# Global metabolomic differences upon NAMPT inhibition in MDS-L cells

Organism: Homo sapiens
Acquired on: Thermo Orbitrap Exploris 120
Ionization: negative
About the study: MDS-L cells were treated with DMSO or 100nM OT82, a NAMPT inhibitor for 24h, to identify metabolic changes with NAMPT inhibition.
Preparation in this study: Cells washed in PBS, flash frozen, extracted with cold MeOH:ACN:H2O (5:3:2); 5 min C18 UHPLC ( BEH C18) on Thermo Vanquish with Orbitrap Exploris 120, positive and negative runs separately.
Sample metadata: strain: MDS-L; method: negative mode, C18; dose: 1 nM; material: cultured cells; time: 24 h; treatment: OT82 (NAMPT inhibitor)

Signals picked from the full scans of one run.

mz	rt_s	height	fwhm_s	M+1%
403.289	203	4.2e4	18	-
116.964	203	4.2e4	6	-
580.360	203	3.9e4	10	-
816.576	203	3.7e4	3	-
401.140	203	3.4e4	1	-
249.153	203	3.4e4	3	-
407.266	204	3.4e4	4	-
116.946	204	3.3e4	6	-
258.845	204	3.0e4	10	-
169.087	204	2.9e4	4	-
165.041	204	3.1e4	3	-
750.544	204	3.0e4	5	-
171.030	204	3.5e4	4	-
122.976	204	4.8e4	8	-
459.327	204	4.3e4	4	-
211.988	204	3.6e4	5	-
145.087	204	3.0e4	3	-
162.914	205	1.1e5	19	-
248.973	205	4.9e4	5	-
182.989	205	4.5e4	2	-
66.018	205	4.2e4	6	-
367.215	205	3.7e4	4	-
227.041	205	3.2e4	2	-
516.391	205	9.7e4	4	-
569.329	205	8.2e4	11	-
276.058	205	3.4e4	2	-
128.942	205	3.3e4	3	-
289.093	205	3.0e4	3	-
678.552	205	5.7e4	6	-
395.293	205	3.8e4	6	-
117.020	205	3.7e4	1	-
135.043	205	3.6e4	8	-
134.047	205	3.2e4	11	-
513.355	205	4.3e4	4	-
219.852	205	3.0e4	2	-
183.066	205	2.9e4	4	-
123.902	206	4.0e5	23	-
517.394	206	4.6e4	6	-
128.933	206	3.7e4	15	-
116.952	206	3.1e4	10	-
116.972	206	1.1e5	2	-
137.024	207	3.9e4	15	-
321.211	207	4.0e4	15	-
513.365	207	4.0e4	14	-
371.138	207	3.3e4	7	-
306.197	207	3.3e4	4	-
179.056	208	2.9e4	2	-
128.942	208	3.4e4	9	-
156.912	208	3.4e4	11	-
115.004	208	4.6e4	17	-
116.910	208	4.0e4	6	-
625.560	208	3.5e4	2	-
295.264	208	3.8e5	3	23
521.387	208	3.5e4	2	-
679.547	208	3.3e4	3	-
762.508	208	3.1e4	4	-
221.067	209	4.9e4	11	-
160.912	209	4.7e4	20	-
85.004	209	5.0e4	3	-
116.893	209	4.4e4	6	-
348.203	209	4.1e4	2	-
671.298	209	3.6e4	10	-
551.362	209	3.5e4	6	-
207.012	209	3.2e4	9	-
162.866	209	3.2e4	3	-
202.906	209	3.1e4	10	-
201.906	209	2.3e5	45	-
119.947	209	1.5e5	14	-
163.040	209	5.7e4	2	-
517.393	209	5.2e4	1	-
354.204	209	5.0e4	3	-
653.459	209	4.5e4	7	-
101.934	209	4.3e4	4	-
134.047	209	4.2e4	2	-
748.528	209	3.3e4	12	-
155.071	209	3.3e4	4	-
96.020	209	3.1e4	2	-
385.311	209	3.1e4	2	-
351.221	209	3.0e4	4	-
115.921	209	9.6e4	7	-
287.150	209	3.6e4	5	-
446.170	210	6.0e4	10	-
320.190	210	3.6e4	17	-
369.301	210	6.2e4	3	-
138.020	210	3.7e4	6	-
407.266	210	3.0e4	3	-
116.972	211	1.2e5	4	-
158.912	211	5.6e4	3	-
617.482	211	4.0e4	13	-
704.569	211	3.9e4	21	-
536.406	211	3.1e4	3	-
83.025	211	1.3e5	1	-
137.987	211	4.3e4	13	-
299.114	211	3.4e4	5	-
129.976	211	3.1e4	4	-
677.449	211	2.9e4	2	-
136.863	212	2.0e5	6	-
701.594	212	9.9e4	8	-
155.071	212	5.7e4	6	-
158.912	212	4.5e4	4	-
116.964	212	4.1e4	9	-
285.098	212	3.9e4	15	-
750.544	212	3.6e4	8	-
275.114	212	3.5e4	3	-
130.957	212	4.6e4	16	-
117.019	212	4.0e4	10	-
181.018	212	3.6e4	2	-
253.217	212	3.1e4	3	-
116.913	212	5.4e4	4	-
138.860	212	5.1e4	11	-
615.360	212	4.0e4	8	-
227.015	212	3.6e4	4	-
521.387	212	3.5e4	2	-
237.099	212	5.2e4	9	-
450.359	212	4.4e4	4	-
470.261	212	3.9e4	7	-
306.196	212	3.6e4	5	-
88.004	213	1.4e5	25	-
159.919	213	6.0e4	15	-
163.040	213	4.4e4	5	-
182.989	213	4.0e4	6	-
288.778	213	3.4e4	14	-
155.866	213	8.9e4	3	-
271.082	213	5.0e4	4	-
177.913	213	4.9e4	8	-
160.868	213	4.3e4	12	-
212.911	213	3.8e4	1	-
307.195	213	5.3e4	6	-
249.153	213	5.1e4	6	-
99.009	213	3.6e4	3	-
122.976	213	3.4e4	3	-
97.931	213	3.1e4	5	-
216.096	213	3.0e4	4	-
171.832	214	4.1e4	3	-
299.044	214	3.7e4	6	-
731.436	214	3.0e4	4	-
116.963	214	5.5e4	11	-
175.887	214	3.8e4	2	-
116.972	214	1.2e5	4	-
92.928	214	1.1e5	34	-
443.242	214	9.7e4	13	-
147.947	214	4.6e4	2	-
183.066	214	4.4e4	3	-
352.206	214	4.4e4	5	-
145.027	214	4.2e4	16	-
201.113	214	4.2e4	6	-
347.094	215	4.1e4	10	-
241.996	215	3.3e4	8	-
242.176	215	3.1e4	3	-
96.020	215	3.0e4	3	-
365.164	215	9.4e4	8	-
371.138	215	4.2e4	4	-
297.243	215	4.2e4	8	-
367.215	215	4.1e4	7	-
411.170	215	4.1e4	8	-
93.001	215	3.7e4	3	-
359.135	215	3.2e4	2	-
154.966	215	3.2e4	3	-
87.009	215	3.5e5	2	-
199.098	215	4.7e4	15	-
113.061	215	4.6e4	9	-
99.045	215	4.1e4	8	-
135.043	215	3.7e4	11	-
116.902	215	3.0e4	2	-
317.161	215	2.9e4	4	-
115.949	215	6.3e4	3	-
276.054	215	5.4e4	13	-
80.002	215	3.6e4	8	-
348.203	215	3.5e4	2	-
812.534	215	3.2e4	3	-
211.061	215	3.1e4	3	-
83.050	215	3.0e4	3	-
197.082	215	2.9e4	2	-
116.972	216	1.2e5	2	-
243.160	216	4.5e4	11	-
788.523	216	3.2e4	2	-
551.363	216	3.2e4	2	-
525.201	216	7.1e4	4	-
215.033	216	4.1e4	10	-
269.249	216	3.7e4	2	-
366.222	216	7.8e4	5	-
257.139	216	4.6e4	13	-
585.528	216	3.4e4	2	-
517.394	216	3.2e4	3	-
185.118	217	6.6e4	7	-
219.852	217	4.5e4	8	-
889.576	217	3.7e4	3	-
331.140	217	3.7e4	5	-
179.056	217	3.4e4	4	-
99.926	217	4.2e5	10	-
345.883	217	1.4e5	9	23
72.993	217	9.5e4	4	-
513.355	217	6.1e4	3	-
289.129	217	4.7e4	7	-
468.289	217	4.3e4	3	-
329.288	217	4.3e4	4	-
653.459	217	3.3e4	4	-
590.338	217	3.2e4	4	-
116.952	217	3.1e4	4	-
288.966	217	2.9e4	3	-
